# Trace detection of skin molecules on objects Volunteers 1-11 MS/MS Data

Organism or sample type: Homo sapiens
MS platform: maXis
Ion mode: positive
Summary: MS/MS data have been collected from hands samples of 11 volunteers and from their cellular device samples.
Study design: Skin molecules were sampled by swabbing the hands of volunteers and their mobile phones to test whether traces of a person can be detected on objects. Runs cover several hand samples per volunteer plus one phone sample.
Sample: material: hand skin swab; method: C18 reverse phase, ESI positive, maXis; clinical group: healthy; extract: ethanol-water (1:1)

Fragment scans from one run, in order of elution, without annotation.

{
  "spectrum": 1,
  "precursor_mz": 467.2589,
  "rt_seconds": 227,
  "msms": [
  {"mz": 465.2905, "intensity": 0.58},
  {"mz": 465.2484, "intensity": 0.98},
  {"mz": 461.9274, "intensity": 0.45},
  {"mz": 453.4728, "intensity": 0.43},
  {"mz": 449.2305, "intensity": 0.51},
  {"mz": 290.0493, "intensity": 0.50},
  {"mz": 289.0577, "intensity": 0.42},
  {"mz": 235.7913, "intensity": 1.00},
  {"mz": 188.1003, "intensity": 0.49},
  {"mz": 128.1142, "intensity": 0.45}
]
}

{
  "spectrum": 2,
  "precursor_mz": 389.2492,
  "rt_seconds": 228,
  "msms": [
  {"mz": 389.2534, "intensity": 1.00},
  {"mz": 374.1924, "intensity": 0.14},
  {"mz": 373.1797, "intensity": 0.07},
  {"mz": 371.1460, "intensity": 0.08},
  {"mz": 342.0707, "intensity": 0.07},
  {"mz": 337.9632, "intensity": 0.07},
  {"mz": 333.1251, "intensity": 0.07},
  {"mz": 261.1136, "intensity": 0.10},
  {"mz": 231.0864, "intensity": 0.08},
  {"mz": 211.1849, "intensity": 0.07}
]
}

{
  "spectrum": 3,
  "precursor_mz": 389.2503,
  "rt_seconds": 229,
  "msms": [
  {"mz": 389.2509, "intensity": 1.00},
  {"mz": 387.2475, "intensity": 0.23},
  {"mz": 374.1900, "intensity": 0.13},
  {"mz": 373.2142, "intensity": 0.17},
  {"mz": 360.2648, "intensity": 0.13},
  {"mz": 349.9694, "intensity": 0.14},
  {"mz": 261.0880, "intensity": 0.13},
  {"mz": 227.1319, "intensity": 0.17},
  {"mz": 219.0491, "intensity": 0.15},
  {"mz": 218.0905, "intensity": 0.13}
]
}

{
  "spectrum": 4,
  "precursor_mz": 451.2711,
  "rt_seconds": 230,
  "msms": [
  {"mz": 451.2654, "intensity": 0.61},
  {"mz": 449.2507, "intensity": 1.00},
  {"mz": 434.6518, "intensity": 0.35},
  {"mz": 433.2579, "intensity": 0.50},
  {"mz": 411.1082, "intensity": 0.40},
  {"mz": 350.2634, "intensity": 0.35},
  {"mz": 341.2510, "intensity": 0.37},
  {"mz": 326.2386, "intensity": 0.43},
  {"mz": 321.1717, "intensity": 0.34},
  {"mz": 133.0827, "intensity": 0.75}
]
}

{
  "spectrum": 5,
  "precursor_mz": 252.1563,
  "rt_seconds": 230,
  "msms": [
  {"mz": 234.9506, "intensity": 1.00},
  {"mz": 216.9465, "intensity": 0.55},
  {"mz": 203.1017, "intensity": 0.42},
  {"mz": 195.1039, "intensity": 0.42},
  {"mz": 195.0150, "intensity": 0.43},
  {"mz": 155.0208, "intensity": 0.48},
  {"mz": 153.9677, "intensity": 0.43},
  {"mz": 142.0153, "intensity": 0.52},
  {"mz": 107.0890, "intensity": 0.64},
  {"mz": 85.1016, "intensity": 0.50}
]
}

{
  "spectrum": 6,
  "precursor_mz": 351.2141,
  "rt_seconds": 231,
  "msms": [
  {"mz": 351.2171, "intensity": 1.00},
  {"mz": 349.1925, "intensity": 0.21},
  {"mz": 333.1616, "intensity": 0.11},
  {"mz": 278.1894, "intensity": 0.11},
  {"mz": 271.1324, "intensity": 0.12},
  {"mz": 225.0923, "intensity": 0.10},
  {"mz": 161.0942, "intensity": 0.10},
  {"mz": 132.0934, "intensity": 0.12},
  {"mz": 113.0246, "intensity": 0.11},
  {"mz": 111.0814, "intensity": 0.11}
]
}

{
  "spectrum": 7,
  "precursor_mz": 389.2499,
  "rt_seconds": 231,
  "msms": [
  {"mz": 389.2507, "intensity": 1.00},
  {"mz": 387.2330, "intensity": 0.11},
  {"mz": 387.0456, "intensity": 0.15},
  {"mz": 382.8779, "intensity": 0.11},
  {"mz": 353.1535, "intensity": 0.12},
  {"mz": 284.6956, "intensity": 0.13},
  {"mz": 245.1392, "intensity": 0.11},
  {"mz": 204.1291, "intensity": 0.12},
  {"mz": 155.1323, "intensity": 0.10},
  {"mz": 147.1159, "intensity": 0.12}
]
}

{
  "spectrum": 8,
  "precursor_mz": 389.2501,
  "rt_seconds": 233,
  "msms": [
  {"mz": 389.2530, "intensity": 1.00},
  {"mz": 387.2338, "intensity": 0.30},
  {"mz": 370.2806, "intensity": 0.20},
  {"mz": 348.1968, "intensity": 0.22},
  {"mz": 346.1920, "intensity": 0.18},
  {"mz": 252.0882, "intensity": 0.19},
  {"mz": 251.1323, "intensity": 0.19},
  {"mz": 202.0627, "intensity": 0.18},
  {"mz": 161.0512, "intensity": 0.18},
  {"mz": 125.0955, "intensity": 0.18}
]
}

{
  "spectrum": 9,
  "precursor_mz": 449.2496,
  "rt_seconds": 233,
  "msms": [
  {"mz": 449.2538, "intensity": 1.00},
  {"mz": 447.2508, "intensity": 0.45},
  {"mz": 356.8452, "intensity": 0.26},
  {"mz": 344.0932, "intensity": 0.31},
  {"mz": 337.1667, "intensity": 0.26},
  {"mz": 293.0617, "intensity": 0.26},
  {"mz": 289.1999, "intensity": 0.26},
  {"mz": 245.1364, "intensity": 0.28},
  {"mz": 190.1189, "intensity": 0.27},
  {"mz": 175.1429, "intensity": 0.28}
]
}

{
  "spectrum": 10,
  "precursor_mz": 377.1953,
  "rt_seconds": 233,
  "msms": [
  {"mz": 375.1931, "intensity": 0.67},
  {"mz": 310.8481, "intensity": 0.45},
  {"mz": 263.2068, "intensity": 0.36},
  {"mz": 250.1562, "intensity": 0.48},
  {"mz": 243.9448, "intensity": 0.37},
  {"mz": 209.1132, "intensity": 1.00},
  {"mz": 203.1045, "intensity": 0.35},
  {"mz": 191.1377, "intensity": 0.39},
  {"mz": 186.1687, "intensity": 0.36},
  {"mz": 101.0374, "intensity": 0.40}
]
}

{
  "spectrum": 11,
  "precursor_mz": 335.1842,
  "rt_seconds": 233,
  "msms": [
  {"mz": 335.1812, "intensity": 1.00},
  {"mz": 316.0949, "intensity": 0.24},
  {"mz": 305.9618, "intensity": 0.32},
  {"mz": 279.1487, "intensity": 0.25},
  {"mz": 268.1408, "intensity": 0.23},
  {"mz": 261.1458, "intensity": 0.28},
  {"mz": 226.1228, "intensity": 0.23},
  {"mz": 169.1233, "intensity": 0.31},
  {"mz": 151.0156, "intensity": 0.22},
  {"mz": 93.0703, "intensity": 0.23}
]
}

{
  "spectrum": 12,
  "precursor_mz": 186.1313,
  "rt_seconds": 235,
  "msms": [
  {"mz": 186.1290, "intensity": 0.77},
  {"mz": 168.0747, "intensity": 0.31},
  {"mz": 167.1143, "intensity": 0.37},
  {"mz": 163.1140, "intensity": 1.00},
  {"mz": 153.9651, "intensity": 0.39},
  {"mz": 145.1040, "intensity": 0.59},
  {"mz": 127.0940, "intensity": 0.44},
  {"mz": 122.1059, "intensity": 0.28},
  {"mz": 117.0754, "intensity": 0.31},
  {"mz": 99.0639, "intensity": 0.33}
]
}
